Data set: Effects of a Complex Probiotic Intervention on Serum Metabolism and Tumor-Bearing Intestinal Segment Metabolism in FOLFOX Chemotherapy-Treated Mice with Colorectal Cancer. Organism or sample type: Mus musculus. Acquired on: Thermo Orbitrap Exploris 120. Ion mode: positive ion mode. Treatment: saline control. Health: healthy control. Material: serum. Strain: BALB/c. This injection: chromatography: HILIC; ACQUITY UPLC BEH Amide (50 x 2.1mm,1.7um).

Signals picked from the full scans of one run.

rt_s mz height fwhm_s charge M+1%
23 298.222 1.1e6 5 - -
23 314.129 8.7e5 4 1 26
23 313.145 7.8e5 3 - -
23 299.118 5.3e5 3 - -
23 132.102 5.0e5 5 - -
23 336.134 4.4e5 3 - -
23 293.129 4.3e5 3 - -
23 116.071 4.0e5 12 - -
23 144.081 4.0e5 2 - -
23 356.264 4.0e5 4 - -
23 312.113 3.9e5 3 - -
23 482.405 3.7e5 11 - -
23 614.485 3.7e5 10 - -
23 330.124 3.5e5 3 - -
23 430.377 3.4e5 11 - -
23 339.238 2.9e5 3 - -
23 628.500 2.6e5 10 - -
23 288.253 2.5e5 8 - -
23 104.071 2.5e5 8 - -
23 685.204 2.0e5 4 - -
24 255.065 2.7e6 2 - -
24 245.136 2.1e6 5 - -
24 117.102 2.0e6 3 - -
24 157.076 1.9e6 4 - -
24 146.060 1.9e6 3 - -
24 219.076 1.6e6 4 - -
24 179.128 1.5e6 3 - -
24 159.092 1.2e6 5 - -
24 103.075 7.8e5 4 - -
24 148.039 5.4e5 4 - -
24 261.110 5.4e5 3 - -
24 199.108 4.5e5 3 - -
24 570.458 4.0e5 11 - -
24 332.140 3.9e5 6 - -
24 147.055 3.9e5 7 - -
24 526.432 3.4e5 11 - -
24 187.087 3.3e5 8 - -
24 584.473 3.3e5 10 - -
24 147.102 3.3e5 5 - -
24 168.068 3.2e5 3 - -
24 658.511 3.2e5 7 - -
24 311.129 2.9e5 7 - -
24 161.117 2.9e5 4 - -
24 540.447 2.6e5 7 - -
24 496.421 2.1e5 3 - -
25 315.161 2.8e6 3 - -
25 172.063 2.7e6 3 - -
25 172.087 2.4e6 6 1 14
25 284.207 1.9e6 3 - -
25 88.076 1.7e6 11 - -
25 187.144 1.5e6 2 - -
25 741.530 1.2e6 6 - -
25 742.538 1.1e6 4 - -
25 114.091 1.1e6 3 - -
25 174.055 1.1e6 3 - -
25 277.216 8.7e5 3 - -
25 129.102 7.1e5 5 - -
25 125.071 5.6e5 9 - -
25 132.044 5.1e5 5 - -
25 321.243 3.7e5 3 - -
25 156.068 3.2e5 3 - -
25 220.108 2.8e6 4 - -
25 359.151 2.8e6 3 - -
25 231.120 2.1e6 3 - -
25 174.149 1.4e6 3 - -
25 165.112 1.3e6 3 - -
25 627.536 1.3e6 2 1 53
25 254.196 9.0e5 3 - -
25 295.227 8.6e5 3 - -
25 317.211 7.8e5 5 - -
25 185.071 6.5e5 5 - -
25 328.233 6.0e5 3 - -
25 292.227 4.7e5 5 - -
25 149.071 4.5e5 9 - -
25 176.071 3.5e5 8 - -
25 357.135 2.5e5 5 - -
25 144.102 2.0e5 8 - -
25 306.124 1.9e5 4 - -
26 325.145 1.6e6 3 - -
26 253.165 1.5e6 3 - -
26 304.285 1.5e6 2 - -
26 329.140 8.4e5 8 - -
26 270.191 6.1e5 4 - -
26 326.150 6.0e5 4 - -
26 205.097 5.8e5 3 - -
26 874.544 5.7e5 3 - -
26 347.150 4.6e5 7 - -
26 103.131 2.7e5 7 - -
26 611.185 2.4e5 11 - -
26 144.982 2.1e5 4 - -
27 207.076 1.2e6 3 - -
27 990.704 8.4e5 2 1 87
27 145.076 7.9e5 7 - -
27 233.092 7.8e5 9 - -
27 759.644 5.2e5 5 - -
27 801.681 4.3e5 5 - -
27 554.405 3.6e5 3 - -
27 731.608 2.6e6 9 - -
27 89.060 1.8e6 3 - -
27 233.079 1.6e6 3 - -
27 809.652 1.5e6 7 - -
27 212.149 1.3e6 3 - -
27 170.071 1.1e6 7 - -
27 133.086 9.4e5 4 - -
27 757.624 8.7e5 7 - -
27 736.575 5.6e5 7 - -
27 675.544 5.1e5 7 1 43
27 717.593 4.8e5 5 - -
27 177.112 4.1e5 3 - -
27 733.617 3.9e5 6 - -
28 689.560 2.4e6 8 1 46
28 87.512 2.0e6 4 - -
28 256.175 1.9e6 3 - -
28 729.593 1.6e6 10 - -
28 261.131 1.4e6 3 - -
28 78.175 1.2e6 7 - -
28 173.078 1.2e6 3 - -
28 193.122 8.4e5 4 - -
28 168.123 8.1e5 3 - -
28 581.240 7.8e5 5 - -
28 275.125 6.2e5 3 - -
28 90.410 6.2e5 7 - -
28 431.315 6.0e5 3 - -
28 277.105 5.9e5 3 - -
28 756.594 4.8e5 5 - -
28 835.664 4.6e5 5 - -
28 345.135 3.5e5 7 - -
28 90.186 3.4e5 6 - -
29 785.654 2.9e6 7 1 61
29 102.128 2.8e6 15 - -
29 344.208 2.6e6 3 - -
29 799.671 2.5e6 7 - -
29 337.105 2.4e6 3 - -
29 165.076 2.1e6 3 - -
29 90.067 1.7e6 4 - -
29 135.080 1.2e6 3 - -
29 331.156 1.1e6 4 - -
29 279.232 9.6e5 5 - -
29 730.581 8.6e5 5 - -
29 337.236 8.4e5 4 - -
29 305.157 7.6e5 3 - -
29 178.090 7.4e5 3 - -
29 451.165 5.6e5 4 - -
29 297.243 4.6e5 7 - -
29 398.290 4.4e5 3 - -
29 118.086 4.1e5 12 - -
29 126.055 3.3e5 3 - -
29 90.521 3.0e5 5 - -
29 788.664 3.0e5 3 - -
29 727.576 3.0e5 6 - -
29 245.059 2.9e5 3 - -
29 87.055 2.9e5 8 - -
29 592.494 1.7e5 5 - -
29 86.953 1.6e6 5 - -
29 298.274 5.6e5 3 - -
29 335.221 5.1e5 5 - -
29 426.358 3.4e5 6 - -
29 821.587 2.9e5 4 1 78
29 575.467 2.6e5 3 - -
29 685.205 2.3e5 3 - -
29 594.509 2.3e5 3 - -
29 787.701 2.2e5 3 - -
30 327.201 3.3e6 3 1 16
30 718.581 2.2e6 3 1 37
30 84.397 2.2e6 3 - -
30 732.613 1.2e6 8 - -
30 348.311 7.0e5 3 - -
30 185.128 6.0e5 3 - -
30 577.483 4.3e5 4 - -
30 365.157 4.2e5 3 - -
30 794.567 3.6e5 5 - -
30 135.044 3.6e5 7 - -
30 864.585 3.0e5 3 - -
30 760.675 2.3e5 4 - -
31 538.431 2.0e6 3 1 28
31 371.228 1.2e6 4 - -
31 111.055 1.2e6 9 - -
31 188.967 1.0e6 3 - -
31 130.086 9.9e5 5 - -
31 251.128 9.3e5 3 - -
31 108.056 8.3e5 9 - -
31 177.066 4.0e5 5 - -
31 249.025 3.9e5 3 - -
31 158.012 2.6e5 5 - -
31 900.684 2.3e6 3 1 63
31 716.567 2.3e6 3 - -
31 786.505 8.7e5 7 - -
31 140.002 6.4e5 7 - -
31 561.488 4.5e5 3 - -
31 415.254 4.3e5 3 - -
31 787.529 4.1e5 5 - -
31 181.028 3.6e5 7 - -
31 87.736 3.4e5 6 - -
31 759.483 3.0e5 4 - -
32 894.693 2.4e6 3 1 61
32 92.844 2.4e6 3 - -
32 90.957 2.2e6 3 - -
32 94.295 2.1e6 3 - -
32 878.571 2.0e6 2 - -
32 86.060 1.8e6 3 - -
32 840.587 1.1e6 2 1 50
32 140.118 4.0e5 7 - -
33 88.290 2.2e6 3 - -
33 870.693 1.7e6 3 - -
33 87.842 1.5e6 3 - -
33 842.604 1.1e6 3 - -
33 453.210 8.2e5 3 - -
33 85.175 2.4e6 3 - -
33 764.560 1.9e6 3 1 54
33 202.653 8.9e5 3 - -
33 86.285 8.6e5 3 - -
33 72.081 4.1e5 13 - -
34 88.510 2.1e6 3 - -
34 801.657 2.0e6 4 1 79
34 85.400 1.5e6 3 - -
34 842.661 1.4e6 3 - -
34 843.666 1.3e6 2 - -
34 744.628 1.1e6 3 - -
34 738.543 9.4e5 4 - -
34 85.511 7.2e5 2 - -
35 87.510 3.1e6 5 - -
35 89.729 2.7e6 4 - -
35 774.638 2.4e6 4 1 32
35 90.403 2.3e6 3 - -
35 795.570 2.0e6 7 - -
35 88.958 2.0e6 4 - -
35 564.359 1.8e6 6 - -
35 195.645 1.3e6 3 - -
35 742.611 7.4e5 3 - -
35 90.515 6.6e5 3 - -
35 87.736 2.0e6 3 - -
36 828.612 1.8e6 3 - -
36 196.652 1.1e6 5 - -
37 84.733 3.0e6 4 - -
37 86.728 2.6e6 3 - -
37 189.645 2.4e6 4 2 41
37 87.398 2.2e6 5 - -
37 784.078 1.8e6 4 - -
37 84.062 1.6e6 3 - -
37 85.955 1.6e6 4 - -
37 193.098 1.2e6 4 - -
37 86.840 1.1e6 4 - -
37 778.536 1.1e6 5 - -
37 82.957 5.8e5 3 - -
37 193.227 5.6e5 3 - -
37 700.526 2.8e6 4 - -
37 726.538 2.6e6 5 - -
37 189.767 1.9e6 3 - -
37 759.404 1.6e6 4 - -
37 88.503 1.4e6 3 - -
37 81.395 1.1e6 3 - -
37 740.560 9.4e5 8 - -
37 190.018 8.4e5 3 - -
37 757.592 7.3e5 4 - -
38 81.731 2.9e6 4 - -
38 771.065 1.7e6 3 - -
38 82.729 8.7e5 4 - -
38 81.842 5.9e5 3 - -
39 702.538 1.7e6 6 - -
39 718.538 1.2e6 5 - -
39 310.222 9.0e5 5 - -
39 174.074 6.0e5 17 - -
39 429.279 5.7e5 3 - -
39 150.055 4.8e5 8 - -
39 420.789 3.6e5 3 - -
40 266.186 2.1e6 4 1 13
40 398.761 1.5e6 4 - -
40 716.524 1.1e6 5 - -
40 529.529 7.2e5 3 - -
40 100.029 5.0e5 5 - -
40 429.373 4.0e5 23 - -
40 453.210 2.6e5 3 - -
41 186.222 1.0e6 76 1 16
41 780.588 9.4e5 7 - -
41 823.602 8.8e5 4 - -
41 826.560 6.0e5 9 - -
41 88.503 5.8e5 3 - -
41 773.536 5.2e5 3 - -
41 731.609 4.4e5 8 - -
41 72.081 4.2e5 34 - -
41 172.040 2.8e5 3 - -
41 78.175 2.2e5 5 - -
41 331.190 1.7e5 3 - -
41 86.060 2.8e6 26 - -
41 836.547 2.0e6 4 1 52
41 150.058 1.9e6 4 - -
41 826.599 1.3e6 5 - -
41 212.118 3.4e5 3 - -
41 342.336 2.8e5 5 - -
41 101.071 2.2e5 32 - -
41 159.008 2.0e5 4 - -
42 802.592 1.9e6 7 1 51
42 274.274 1.2e6 6 - -
42 279.083 7.9e5 4 - -
42 792.553 7.2e5 7 1 54
42 866.626 6.8e5 4 1 57
42 848.558 6.1e5 7 1 47
42 864.574 5.4e5 3 1 85
42 116.070 4.9e5 9 - -
42 844.529 4.1e5 8 - -
42 242.284 3.8e5 4 - -
42 97.076 3.5e5 35 - -
42 501.307 2.6e5 9 - -
42 366.336 2.4e5 6 - -
42 236.164 2.4e5 8 - -
42 829.558 1.6e5 11 - -
43 842.624 8.0e5 6 - -
43 83.060 7.5e5 40 - -
43 122.081 6.2e5 31 - -
43 170.079 5.8e5 28 - -
43 394.295 5.0e5 5 - -
43 281.172 4.3e5 4 - -
43 244.263 4.2e5 4 - -
43 113.071 4.0e5 6 - -
43 135.044 3.4e5 26 - -
43 903.580 2.9e5 31 1 89
43 318.300 2.6e5 9 - -
43 627.534 2.5e5 35 - -
43 205.118 2.4e5 3 - -
43 317.213 2.4e5 5 - -
43 199.108 2.1e5 7 - -
43 84.734 1.5e5 8 - -
43 279.093 1.5e5 45 - -
43 804.607 9.4e5 7 1 38
43 172.087 8.5e5 30 - -
43 99.055 7.6e5 11 - -
43 99.092 6.5e5 23 - -
43 252.159 5.0e5 7 - -
43 81.045 4.6e5 10 - -
43 287.104 2.7e5 10 - -
43 176.090 2.2e5 11 - -
43 920.587 2.2e5 18 - -
43 882.509 2.1e5 11 - -
43 124.087 1.5e5 20 - -
44 86.096 1.3e6 5 - -
44 300.290 6.2e5 4 - -
44 246.134 6.0e5 7 - -
44 146.060 5.5e5 28 - -
44 132.102 3.3e5 31 - -
44 234.149 2.9e5 6 - -
44 517.332 2.8e5 10 - -
44 401.262 1.8e5 7 - -
44 181.108 1.6e5 4 - -
44 339.289 1.2e5 7 - -
45 230.248 2.9e6 5 1 16
45 226.180 1.3e6 5 1 13
45 244.191 1.2e6 4 - -
45 158.060 1.2e6 27 1 10
45 170.071 7.5e5 30 - -
45 191.082 7.1e5 30 - -
45 130.086 6.5e5 12 - -
45 902.577 5.3e5 32 - -
45 130.065 5.0e5 33 - -
45 207.076 4.4e5 17 - -
45 122.071 3.5e5 29 - -
45 266.173 3.3e5 4 - -
45 198.185 3.2e5 3 - -
45 174.079 3.1e5 21 - -
45 475.283 3.0e5 11 - -
45 118.086 3.0e5 31 - -
45 242.114 2.9e5 4 - -
45 180.175 2.6e5 4 - -
45 208.133 2.6e5 5 - -
45 191.023 2.2e5 5 - -
45 223.169 2.0e5 14 - -
45 162.055 2.0e5 27 - -
45 521.420 2.0e5 6 - -
45 228.123 2.0e5 5 - -
45 112.059 1.7e5 31 - -
45 443.273 1.6e5 6 - -
45 187.032 1.6e5 11 - -
45 805.584 1.5e5 5 - -
45 510.291 1.5e5 16 - -
45 185.071 1.4e5 17 - -
45 175.087 1.6e6 25 - -
45 286.101 1.5e6 11 - -
45 171.092 1.1e6 19 1 14
45 167.093 1.0e6 6 - -
45 500.305 8.3e5 11 - -
45 125.071 8.0e5 36 - -
45 272.186 7.7e5 11 - -
45 770.483 6.9e5 13 1 46
45 149.071 5.2e5 19 - -
45 154.053 5.1e5 5 - -
45 511.303 4.8e5 17 - -
45 140.082 4.2e5 5 - -
45 188.082 3.3e5 33 - -
45 344.316 2.7e5 4 - -
45 865.529 2.5e5 13 1 57
45 275.049 2.5e5 8 - -
45 464.283 2.5e5 11 - -
45 909.534 2.1e5 11 - -
45 167.074 2.0e5 4 - -
45 199.180 1.8e5 39 - -
45 251.103 1.7e5 3 - -
45 337.143 1.7e5 30 - -
45 423.276 1.6e5 7 - -
45 315.160 1.5e5 8 - -
45 628.538 1.4e5 16 - -
45 279.232 1.4e5 17 - -
